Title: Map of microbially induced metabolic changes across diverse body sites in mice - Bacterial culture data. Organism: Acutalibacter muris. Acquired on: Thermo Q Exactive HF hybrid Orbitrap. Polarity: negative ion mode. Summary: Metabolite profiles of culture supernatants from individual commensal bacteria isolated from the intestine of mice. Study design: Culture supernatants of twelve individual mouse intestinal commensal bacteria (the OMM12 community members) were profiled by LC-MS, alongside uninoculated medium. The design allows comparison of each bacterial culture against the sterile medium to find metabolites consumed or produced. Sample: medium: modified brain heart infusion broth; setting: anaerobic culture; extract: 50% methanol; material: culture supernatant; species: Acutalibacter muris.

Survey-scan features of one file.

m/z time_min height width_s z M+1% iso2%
236.816 0.98 6.1e4 14 - - -
253.793 0.98 3.0e4 6 - - -
137.035 0.98 2.6e4 17 - - -
115.943 0.98 2.4e4 17 - - -
137.024 0.98 2.4e4 7 - - -
194.905 0.98 2.3e4 12 - - -
201.956 0.98 2.1e4 7 - - -
119.034 0.98 1.9e4 5 - - -
124.040 0.98 1.8e4 6 - - -
71.014 0.98 1.6e4 5 - - -
243.898 0.98 1.6e4 5 - - -
330.103 0.98 1.6e4 14 1 15 -
155.011 0.98 1.5e4 5 - - -
327.143 0.98 1.3e4 14 1 21 -
257.818 0.98 1.3e4 13 - - -
245.895 0.98 1.1e4 5 - - -
153.868 0.99 5.4e4 9 - - -
155.865 0.99 3.2e4 10 - - -
207.050 0.99 2.2e4 8 - - -
163.897 0.99 1.9e4 32 - - -
61.988 1.02 3.7e4 11 - - -
110.998 1.02 1.6e4 6 - - -
100.926 1.02 1.5e4 4 - - -
118.926 1.02 1.4e4 11 - - -
134.864 1.03 4.0e4 12 - - -
143.951 1.03 1.4e4 8 - - -
157.011 1.04 3.8e4 8 - - -
203.001 1.04 3.4e4 8 - - -
90.027 1.04 2.0e4 7 - - -
136.862 1.04 1.5e4 15 - - -
189.949 1.04 1.4e4 6 - - -
93.009 1.04 1.3e4 27 - - -
172.946 1.04 1.2e4 9 - - -
356.861 1.04 1.2e4 8 1 26 -
157.871 1.04 1.1e4 5 - - -
188.985 1.05 5.3e4 7 1 6 4
118.004 1.05 4.4e4 6 - - -
59.013 1.05 2.1e4 5 - - -
113.024 1.07 3.0e4 13 - - -
134.865 1.07 2.8e4 14 - - -
